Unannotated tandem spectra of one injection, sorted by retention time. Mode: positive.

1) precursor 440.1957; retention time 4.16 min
145.0277  16, 146.0244  11, 177.0547  100, 178.0592  12, 181.0264  9
181.1048  11, 251.1786  17, 269.0853  11, 269.1426  9, 323.7742  11
351.0872  15, 395.1465  10, 403.3107  13, 410.0131  10

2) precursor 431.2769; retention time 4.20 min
97.9906  7, 125.0966  12, 132.0084  8, 147.0421  14, 183.9524  8
206.1231  7, 291.1966  15, 293.2114  11, 377.1097  8, 377.2945  7
412.0262  7, 415.2131  7, 429.2429  7, 431.2742  100

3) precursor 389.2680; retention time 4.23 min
145.1026  8, 171.1189  9, 193.1222  10, 197.1292  7, 227.1426  8
245.1536  23, 271.1731  10, 335.2380  27, 336.2383  11, 353.2479  100
354.2552  17, 355.2600  14, 371.2622  36, 389.2706  68

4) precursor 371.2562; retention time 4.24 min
197.1295  45, 215.1410  53, 229.9617  45, 241.9943  57, 247.9057  45
247.9346  63, 259.1772  44, 311.9492  60, 317.2194  66, 327.0444  42
353.2465  63, 355.2702  70, 358.0110  55, 371.2598  100

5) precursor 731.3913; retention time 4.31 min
195.1379  10, 205.1697  10, 247.1673  9, 337.1200  8, 348.0958  10
357.2778  100, 358.2857  21, 365.1477  9, 375.2848  18, 375.3123  8
393.3020  12, 573.2830  10, 578.0748  10, 728.3965  9

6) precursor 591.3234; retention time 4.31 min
123.0786  8, 180.1006  21, 269.1371  8, 301.1469  18, 303.1700  18
309.1968  9, 343.1661  100, 344.1649  26, 421.2378  9, 464.2147  24
465.2473  9, 466.2286  11, 589.3009  24, 591.3167  92

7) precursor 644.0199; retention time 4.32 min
129.1047  4, 359.1763  4, 437.3176  3, 499.5337  4, 518.6629  4
520.1815  5, 598.1025  3, 602.0198  6, 640.1107  4, 640.9303  4
641.0004  9, 641.5129  4, 642.0135  8, 644.0134  100

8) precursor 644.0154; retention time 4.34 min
176.0679  3, 228.9945  3, 277.1766  3, 332.8605  3, 337.0995  3
439.1080  4, 522.9366  3, 581.3384  3, 602.0191  4, 619.9542  4
622.0318  3, 640.9985  9, 641.5005  11, 644.0130  100

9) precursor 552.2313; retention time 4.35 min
335.0527  10, 395.2172  15, 395.2469  14, 413.2381  31, 431.2449  16
432.2569  13, 493.1868  16, 494.1877  13, 511.2092  18, 512.2106  15
529.2183  100, 530.2239  19, 547.2208  15, 549.3335  9

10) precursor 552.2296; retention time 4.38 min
395.2262  27, 413.2361  26, 414.2388  19, 431.2275  11, 432.2701  8
449.2559  11, 480.4637  7, 493.1948  27, 511.1504  8, 511.2031  40
512.1987  10, 529.2150  100, 530.2148  24, 531.2111  16

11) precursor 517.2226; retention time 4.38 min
142.9385  100, 160.9511  9, 175.0046  7, 197.0814  7, 210.1294  7
250.0069  7, 254.8253  8, 268.1306  7, 309.6900  7, 358.2892  8
499.3099  7, 515.2296  9, 515.2950  9, 517.2196  37

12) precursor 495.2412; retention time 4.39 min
121.0983  10, 152.0348  10, 173.1150  10, 182.0888  11, 252.0597  12
297.1602  10, 305.1908  9, 390.1176  10, 397.2760  100, 397.4075  10
398.2704  38, 399.2703  16, 406.6724  10, 481.3384  9

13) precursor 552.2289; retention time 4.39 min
175.1457  8, 395.2282  30, 396.2278  8, 412.2229  8, 413.2410  40
414.2441  8, 431.2463  15, 432.2495  7, 493.1956  25, 511.2029  31
513.2189  13, 529.2148  100, 530.2162  33, 531.2193  13

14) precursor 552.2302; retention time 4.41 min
395.2264  18, 413.2393  55, 414.2374  18, 431.2488  30, 432.2526  13
493.1773  13, 494.1989  11, 511.1334  8, 511.2107  37, 512.2075  10
529.2115  100, 530.2188  23, 531.2081  14, 552.2304  10

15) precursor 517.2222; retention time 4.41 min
132.0651  10, 133.0867  8, 142.9378  100, 160.9497  8, 177.0541  12
226.1696  8, 436.1636  11, 447.2296  8, 473.6541  8, 496.3672  10
501.3159  11, 513.2432  8, 515.2878  15, 517.2211  69

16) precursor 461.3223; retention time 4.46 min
122.0442  4, 130.0471  7, 261.0353  4, 271.1471  4, 277.2224  4
341.2443  5, 362.2404  4, 368.3007  4, 373.9866  5, 382.0160  4
388.3151  5, 450.3254  4, 458.3134  11, 461.3219  100

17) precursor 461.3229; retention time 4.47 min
106.0757  9, 122.9613  6, 130.0498  11, 175.1590  8, 194.1177  8
206.1191  6, 233.1687  7, 252.8627  6, 268.0217  11, 306.2275  6
327.1451  6, 386.0858  8, 410.1079  7, 461.3240  100

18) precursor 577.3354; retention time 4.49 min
103.0484  14, 143.0868  11, 147.0378  10, 197.0522  10, 250.0839  13
258.1178  10, 383.3316  11, 431.2769  27, 490.1770  10, 559.1973  11
573.0261  10, 574.3204  11, 574.3738  11, 577.3414  100

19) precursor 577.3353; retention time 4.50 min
107.1021  12, 117.0792  9, 141.0208  11, 164.9210  13, 259.1772  10
355.2557  15, 358.6537  12, 393.1950  10, 429.0569  9, 431.2786  9
505.2492  10, 549.0131  9, 566.9786  10, 577.3439  100

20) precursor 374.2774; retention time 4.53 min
119.0844  9, 145.0998  7, 159.1157  7, 199.1464  7, 211.1470  8
213.1645  14, 245.1590  7, 247.1682  12, 261.1850  9, 337.2487  9
355.2627  100, 356.2667  25, 357.2700  7, 374.2755  38

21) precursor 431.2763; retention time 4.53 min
107.9652  5, 116.0772  4, 133.0974  4, 162.1157  4, 171.1069  4
173.1256  6, 218.0352  6, 246.8118  4, 247.9400  4, 275.1761  5
303.2715  6, 387.1461  5, 390.6819  5, 431.2758  100

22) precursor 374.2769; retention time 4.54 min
145.1001  7, 159.1160  6, 171.1172  5, 185.1317  5, 199.1481  5
213.1625  7, 239.1793  10, 245.1525  9, 254.2039  8, 355.2632  100
356.2658  30, 374.2770  12

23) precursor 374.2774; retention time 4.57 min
145.1006  7, 199.1496  5, 213.1669  5, 227.1795  6, 239.1784  9
245.1539  7, 254.2039  6, 337.2596  7, 355.2632  100, 356.2670  25
357.2679  5, 374.2763  11

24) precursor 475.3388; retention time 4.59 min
137.0946  8, 138.0382  9, 179.1465  9, 185.1192  8, 229.9553  9
237.0450  9, 341.0591  10, 376.2831  8, 415.2360  9, 439.3728  9
455.5224  13, 473.1695  10, 473.2779  14, 475.3414  100

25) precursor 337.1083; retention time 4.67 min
124.0754  6, 129.0741  2, 178.0552  3, 180.1031  12, 210.1769  3
240.0533  3, 242.0747  3, 243.0518  2, 254.1024  3, 278.1224  3
303.1658  4, 315.1342  3, 316.1445  9, 337.1048  100

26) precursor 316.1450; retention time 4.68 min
105.0349  15, 113.0971  8, 124.0745  31, 149.0596  100, 150.0629  15
180.1015  32, 218.0479  10, 218.0819  10, 240.0550  34, 256.2574  14
258.0700  10, 259.1742  11, 269.2055  8, 303.1688  27

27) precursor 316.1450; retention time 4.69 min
149.0591  100, 150.0622  18, 180.1006  50, 181.1074  13, 201.0706  9
203.1841  8, 204.0365  9, 222.0444  11, 240.0474  16, 244.0483  8
258.0681  15, 269.1864  8, 303.1377  10, 303.1646  15

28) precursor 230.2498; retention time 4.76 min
85.1035  11, 101.0430  6, 111.1138  9, 132.9075  9, 147.0683  8
162.9924  8, 173.0279  6, 179.0756  6, 187.0376  6, 193.0503  10
197.1625  10, 206.1635  7, 207.0246  6, 230.2487  100

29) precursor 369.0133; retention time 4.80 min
83.0843  57, 84.0781  52, 135.1135  55, 158.9492  52, 179.1526  49
204.9750  74, 230.9389  100, 246.8896  69, 295.9868  49, 307.9939  54
348.0168  45, 348.9915  49, 350.8253  57, 359.0118  52

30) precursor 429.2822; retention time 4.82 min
90.0359  10, 101.0586  10, 131.0940  11, 145.0936  10, 149.0596  9
190.9038  12, 251.1797  11, 282.2026  9, 287.1418  9, 362.1036  10
387.2479  9, 413.2320  11, 415.6786  10, 429.2840  100

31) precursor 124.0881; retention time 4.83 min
79.0553  4, 82.0648  4, 83.0610  9, 84.0514  8, 84.9618  3
124.0860  100

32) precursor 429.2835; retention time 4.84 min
141.9144  8, 171.1121  10, 173.1343  9, 176.8602  8, 254.0060  10
266.1214  8, 281.0316  8, 288.9147  10, 307.1849  8, 363.0847  8
393.9770  13, 395.3027  11, 413.3008  13, 429.2801  100

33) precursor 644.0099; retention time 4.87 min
111.0455  9, 122.0576  7, 267.0860  6, 272.0141  7, 286.9875  7
301.9725  6, 404.9098  6, 429.5181  9, 502.2161  7, 521.9914  7
537.1874  8, 614.7450  6, 641.6822  6, 644.0093  100

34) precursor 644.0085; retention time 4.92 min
140.0679  7, 149.0547  8, 162.0804  7, 261.0874  13, 285.0678  11
334.7706  8, 357.9820  8, 425.2631  9, 438.0409  16, 563.6683  13
602.0399  10, 640.9818  12, 641.0179  14, 644.0125  100

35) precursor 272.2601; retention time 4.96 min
83.0863  4, 119.0242  4, 127.1133  4, 137.1351  5, 149.1326  4
176.1033  4, 205.1196  4, 214.9717  4, 220.0247  5, 238.0364  6
240.1387  5, 254.2497  6, 255.2516  5, 272.2582  100

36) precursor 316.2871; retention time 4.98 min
105.0314  7, 133.0983  12, 149.0597  100, 150.0645  29, 152.8047  11
161.0679  9, 181.0206  10, 196.0666  9, 249.0721  9, 277.1378  8
280.2688  12, 298.1613  9, 298.2719  8, 316.2861  35

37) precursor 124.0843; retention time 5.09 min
84.0634  3, 100.0735  3, 102.9599  2, 107.0587  2, 124.0859  100

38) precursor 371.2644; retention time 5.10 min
135.1134  57, 137.1182  55, 161.1359  100, 166.0881  65, 229.9231  59
247.9288  61, 272.2978  69, 297.9950  75, 308.6978  75, 338.9873  65
347.9918  78, 349.0149  57, 350.0037  86, 359.1749  57

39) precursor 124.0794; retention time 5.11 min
102.9728  75, 109.0869  100

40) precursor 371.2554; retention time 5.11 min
107.0891  72, 159.0067  62, 197.0823  68, 241.9497  68, 267.1707  66
285.1287  60, 319.0063  60, 325.9637  74, 338.0081  62, 348.6910  87
349.0140  100, 353.2412  89, 355.9734  68, 364.0837  64

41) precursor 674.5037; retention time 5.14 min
86.0970  42, 117.0891  64, 246.8476  42, 273.2430  52, 286.0742  39
304.0725  39, 329.1539  39, 370.0879  64, 378.0814  39, 412.1797  48
511.1650  41, 592.9562  45, 611.1069  39, 674.4984  100

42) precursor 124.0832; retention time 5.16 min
123.0924  10, 124.0855  100

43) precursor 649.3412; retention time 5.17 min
140.0660  9, 182.8542  11, 183.1477  11, 208.0854  11, 259.1041  9
337.1024  22, 338.1214  15, 437.1362  17, 442.2077  12, 481.0641  12
520.7137  13, 555.0435  10, 631.1519  12, 649.3442  100

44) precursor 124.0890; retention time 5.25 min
84.9601  7, 98.0173  4, 124.0865  100

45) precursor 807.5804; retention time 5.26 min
357.2787  6, 415.2818  100, 416.2841  20, 417.2875  5, 433.2910  20
434.2984  5, 807.5717  16

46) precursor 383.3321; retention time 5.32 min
109.0990  15, 127.1101  18, 135.1173  16, 147.1145  21, 149.1314  11
175.1411  12, 177.1649  13, 299.8951  12, 335.2534  11, 365.3247  19
367.3039  12, 367.3489  14, 381.2453  16, 383.3327  100

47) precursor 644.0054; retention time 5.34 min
167.9704  7, 188.0996  8, 220.9310  7, 248.1146  7, 269.9731  7
311.0628  7, 317.0663  12, 377.0311  7, 479.1728  8, 546.9762  7
608.2288  7, 617.9992  8, 641.2936  12, 644.0088  100

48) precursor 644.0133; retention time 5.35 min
156.0076  6, 165.0901  11, 185.0455  5, 220.0319  6, 231.1186  6
327.1906  5, 337.2748  10, 417.2685  5, 430.3860  5, 446.2529  6
465.2348  5, 538.8940  5, 641.0050  17, 644.0081  100

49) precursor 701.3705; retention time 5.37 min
184.0721  4, 196.0711  5, 203.0538  4, 232.9106  4, 313.0456  4
316.6634  4, 357.9981  4, 539.3141  7, 540.3181  6, 638.7934  4
644.0181  24, 683.3791  4, 699.7479  4, 701.3777  100

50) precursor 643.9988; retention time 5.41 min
98.0599  58, 170.0849  53, 187.0838  69, 204.0843  69, 230.1036  100
246.0958  60, 247.0311  58, 251.1367  84, 259.2067  62, 347.0136  64
397.9662  100, 466.5511  80, 624.3577  64, 628.3438  60

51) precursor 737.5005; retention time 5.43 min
109.0998  1, 179.0170  1, 233.1785  2, 292.2207  1, 363.0108  1
452.9576  1, 453.2891  1, 464.8519  2, 622.0142  2, 622.0691  2
721.4490  2, 734.5721  3, 734.8185  1, 737.5028  100

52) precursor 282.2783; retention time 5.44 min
83.0866  6, 126.0999  5, 151.0790  7, 161.1303  7, 165.0683  7
186.1346  7, 186.9174  7, 188.9814  6, 218.0960  7, 252.2659  11
260.1558  6, 264.2383  6, 265.1506  8, 282.2804  100

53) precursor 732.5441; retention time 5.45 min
143.0684  32, 145.0526  31, 171.0864  35, 215.1036  27, 368.0247  42
423.1059  45, 485.1401  28, 515.3121  28, 533.7579  31, 565.9218  32
674.3370  33, 693.4191  33, 715.5175  35, 732.5459  100

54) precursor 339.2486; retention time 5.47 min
107.0899  5, 148.0924  4, 257.0585  4, 337.1039  100, 339.2533  41

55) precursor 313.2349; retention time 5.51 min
105.0347  8, 134.0816  7, 139.1122  7, 145.0663  5, 149.0585  62
173.1195  7, 199.0721  6, 231.1518  7, 239.0513  6, 243.9971  6
270.0261  6, 295.2340  10, 311.2430  6, 313.2338  100

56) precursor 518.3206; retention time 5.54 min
104.1054  19, 180.1019  7, 184.0714  73, 263.2362  7, 268.9784  7
461.0200  7, 464.5511  7, 482.0320  8, 487.7472  7, 500.3196  15
500.3618  7, 508.0934  7, 516.3607  7, 518.3265  100

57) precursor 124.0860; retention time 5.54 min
84.0452  5, 108.0695  7, 109.9152  3, 124.0868  100

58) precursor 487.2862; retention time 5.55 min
109.0841  10, 145.0876  10, 162.1182  18, 163.1056  10, 177.1112  13
206.1143  33, 252.2689  13, 263.9682  11, 275.1719  23, 313.2754  11
427.1828  10, 477.7216  10, 485.2531  16, 487.2865  100

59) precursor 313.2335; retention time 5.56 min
105.0333  16, 105.0716  6, 136.9281  8, 145.9994  7, 149.0592  61
150.0634  8, 168.0316  9, 211.1340  7, 220.1051  9, 227.0726  6
260.1304  7, 294.2075  8, 295.2829  8, 313.2334  100

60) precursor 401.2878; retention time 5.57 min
133.9744  9, 276.2715  16, 306.2843  15, 324.2905  22, 326.3167  9
354.3069  22, 366.2983  21, 367.2956  12, 384.3155  39, 385.3163  25
386.3240  15, 391.0203  9, 399.3172  13, 401.2884  100

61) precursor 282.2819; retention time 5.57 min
81.0703  9, 99.0820  7, 121.0996  8, 132.0152  10, 137.1305  7
160.0087  9, 185.0490  8, 188.0018  12, 198.8783  10, 212.0833  8
252.2674  13, 253.1190  9, 264.2726  9, 282.2785  100

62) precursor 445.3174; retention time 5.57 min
80.9488  8, 195.0945  9, 250.9257  8, 281.1714  11, 311.2064  9
323.1936  8, 382.3300  8, 384.1987  8, 400.1951  8, 413.7590  10
414.4682  9, 426.3480  10, 432.0273  10, 445.3144  100

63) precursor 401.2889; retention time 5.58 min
105.0362  8, 252.2705  12, 274.0313  9, 276.2698  21, 306.2763  23
366.3026  44, 377.1407  10, 377.9238  11, 382.0182  13, 384.3121  44
385.3122  10, 399.1352  8, 399.3032  15, 401.2878  100

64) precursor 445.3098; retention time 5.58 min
97.0273  9, 125.0308  10, 140.1186  11, 164.1475  9, 177.1286  10
231.0436  9, 274.0281  9, 348.2888  9, 352.1899  8, 419.0031  8
437.1767  10, 443.0341  8, 443.3034  8, 445.3160  100

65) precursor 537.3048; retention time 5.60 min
140.0692  13, 142.9544  11, 166.0853  10, 192.9563  11, 206.1116  9
212.9909  12, 346.0517  9, 418.9265  11, 455.1181  9, 484.0418  12
502.3368  10, 530.7779  10, 534.3784  9, 537.3022  100

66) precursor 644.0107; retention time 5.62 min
125.0730  7, 137.0549  6, 256.9792  10, 299.2728  7, 317.0616  6
336.2084  7, 507.4299  9, 539.2775  14, 557.2891  21, 616.3256  10
617.3295  7, 622.3303  6, 641.2772  6, 644.0159  100

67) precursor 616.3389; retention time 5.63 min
243.9409  60, 245.9365  100, 246.9217  40, 247.9335  45, 248.9180  36
254.9253  45, 287.9477  43, 290.9273  49, 331.9526  54, 351.9604  37
393.9713  66, 413.9763  37, 455.9847  36, 540.0056  77

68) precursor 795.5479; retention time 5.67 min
126.0276  4, 214.1579  4, 322.2596  6, 324.2836  4, 374.2543  4
505.3333  4, 507.7314  5, 538.5242  5, 539.2324  4, 663.1742  4
734.6210  4, 791.5839  4, 792.6156  4, 795.5479  100

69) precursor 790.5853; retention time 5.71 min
117.0897  49, 168.0389  92, 175.1314  27, 184.0710  61, 188.0926  36
246.9221  31, 287.1504  28, 289.1065  37, 291.2296  32, 300.8286  32
363.1251  32, 543.3307  30, 773.4335  41, 790.5903  100

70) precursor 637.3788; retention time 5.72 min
91.0404  21, 103.0390  14, 127.0338  10, 145.0490  13, 290.0439  12
313.2708  62, 314.2723  14, 341.2644  26, 433.2327  19, 440.3200  11
603.4385  10, 634.3519  23, 634.7027  11, 637.3763  100

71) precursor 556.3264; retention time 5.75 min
146.0792  50, 147.0828  10, 159.0071  11, 164.0618  9, 167.0850  11
193.9517  9, 235.1649  9, 275.1757  9, 313.2735  55, 314.2758  25
412.0944  8, 448.2707  9, 538.3082  14, 556.3240  100

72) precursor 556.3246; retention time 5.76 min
86.0555  8, 110.0579  9, 128.0694  13, 146.0546  9, 146.0798  81
164.0883  13, 299.2662  7, 313.2740  66, 314.2773  18, 319.8645  6
458.0677  8, 521.1502  7, 538.3263  9, 556.3241  100

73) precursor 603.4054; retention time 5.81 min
111.0811  9, 122.0592  20, 163.0593  10, 188.0903  33, 363.8600  11
516.3148  13, 554.2630  11, 558.3020  11, 582.3444  13, 583.3252  10
592.2928  13, 600.3503  16, 601.3474  17, 603.4095  100

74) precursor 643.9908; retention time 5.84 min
164.9193  31, 188.0952  53, 211.1093  32, 306.1105  27, 317.0573  54
339.2937  48, 340.2968  44, 539.2646  32, 557.2793  100, 581.9144  29
616.3413  28, 641.3360  29, 641.4276  38, 642.3627  56

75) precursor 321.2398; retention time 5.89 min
99.0409  8, 122.1040  9, 123.0445  6, 123.0871  8, 169.1592  6
172.9525  7, 206.0965  7, 234.1616  12, 295.0898  8, 301.1162  8
305.3040  8, 319.1664  9, 319.2255  11, 321.2372  100

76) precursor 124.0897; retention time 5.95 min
107.0591  3, 108.0429  3, 124.0859  100

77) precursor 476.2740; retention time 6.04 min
172.9479  7, 195.0036  8, 313.2715  28, 314.2797  11, 337.2851  11
339.2848  10, 361.3233  7, 413.2617  7, 415.2186  21, 416.2214  7
433.2309  76, 434.2311  27, 460.2760  9, 476.2781  100

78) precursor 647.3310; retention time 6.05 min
173.0240  13, 197.0717  10, 207.0060  34, 210.1066  10, 281.0433  18
316.9972  9, 317.0657  100, 337.1062  17, 629.3220  11, 630.3331  12
631.1288  10, 635.1788  9, 644.0135  51, 645.0123  24

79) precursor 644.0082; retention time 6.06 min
98.9843  12, 127.0367  13, 207.0029  18, 230.0978  28, 243.0288  14
295.2276  15, 313.2715  13, 317.0625  76, 640.3556  15, 641.3563  15
641.3837  14, 642.3091  14, 642.3613  17, 644.0109  100

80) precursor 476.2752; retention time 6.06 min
131.0191  5, 195.0012  7, 197.1089  7, 267.2079  5, 313.2767  20
337.2870  5, 377.3160  6, 415.2227  9, 433.2363  50, 434.2354  12
456.2345  8, 473.3017  6, 474.3585  8, 476.2697  100

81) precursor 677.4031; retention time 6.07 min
138.0582  52, 155.9909  47, 184.0733  84, 260.0713  48, 421.9566  48
474.2732  53, 482.7935  45, 515.3118  90, 547.2247  52, 643.6491  59
674.3472  55, 675.3597  91, 675.5016  48, 675.5546  100

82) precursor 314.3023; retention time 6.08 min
76.0380  6, 125.0127  5, 149.0611  49, 150.0578  11, 163.1430  5
233.8775  5, 268.1171  6, 268.2952  16, 269.3169  6, 284.2970  25
285.2901  7, 286.1864  7, 296.2964  11, 314.3050  100

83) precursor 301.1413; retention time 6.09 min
111.1141  9, 123.1233  10, 137.0921  13, 163.1118  9, 200.0882  11
220.0196  12, 245.2224  9, 270.2831  50, 279.2136  11, 281.1179  10
282.2779  49, 284.2928  9, 299.2666  10, 301.1429  100

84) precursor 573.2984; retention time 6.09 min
124.0792  9, 129.0887  8, 136.9282  6, 155.0077  9, 223.0296  7
278.2812  7, 313.2742  100, 314.2727  10, 336.0894  8, 516.3148  7
532.5068  7, 555.2999  7, 556.3130  7, 570.3085  12

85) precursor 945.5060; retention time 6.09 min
261.1637  11, 315.2448  11, 339.2957  11, 415.2268  13, 480.2054  14
496.1788  11, 496.3343  20, 508.9224  13, 569.3422  13, 571.3298  11
615.4046  11, 630.7433  12, 758.4309  12, 945.4939  100

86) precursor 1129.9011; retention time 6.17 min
149.1326  6, 163.1477  4, 323.2723  5, 341.2836  11, 359.2950  100
360.2984  27, 735.5901  6, 753.6027  28, 754.6075  14

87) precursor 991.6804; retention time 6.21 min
104.1057  13, 149.1077  11, 184.0746  100, 314.2758  13, 402.1352  10
459.2533  11, 471.1906  10, 479.3351  11, 496.3387  84, 497.3492  17
498.3496  11, 518.3281  25, 979.9040  11, 991.6782  48

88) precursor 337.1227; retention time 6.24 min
109.0724  27, 123.0381  20, 123.0911  100, 141.1649  22, 149.0582  22
191.0232  35, 199.1052  18, 243.8353  22, 247.1035  19, 275.1736  21
279.1525  20, 305.2767  27, 319.3180  76, 321.3131  24

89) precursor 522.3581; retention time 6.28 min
104.1047  42, 146.9800  11, 151.0512  6, 184.0724  91, 313.2693  6
317.9948  6, 339.2869  9, 341.3038  6, 460.2471  9, 461.1318  6
461.2561  6, 519.3193  26, 520.3461  21, 522.3575  100

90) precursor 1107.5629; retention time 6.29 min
169.0980  7, 364.1782  7, 373.0835  8, 486.2604  10, 518.2827  8
518.3196  11, 558.2672  10, 574.8368  8, 593.8508  10, 647.8335  7
866.8064  7, 961.4956  11, 1077.4521  9, 1107.5634  100

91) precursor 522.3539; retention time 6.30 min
86.0957  5, 104.1064  44, 124.9985  12, 184.0744  100, 185.0757  10
341.3025  9, 460.2556  7, 519.3281  18, 520.2723  7, 520.3380  12
522.3588  88

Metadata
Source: Homo sapiens
Acquired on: impact
Preparation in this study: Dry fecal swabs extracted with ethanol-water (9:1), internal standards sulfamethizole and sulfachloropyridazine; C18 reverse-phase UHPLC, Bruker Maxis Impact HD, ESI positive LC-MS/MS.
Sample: method: C18 reverse phase, ESI positive, Maxis Impact HD; clinical group: healthy; material: feces; extract: ethanol-water (9:1); time: day 12
Data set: Malawi Legume Study
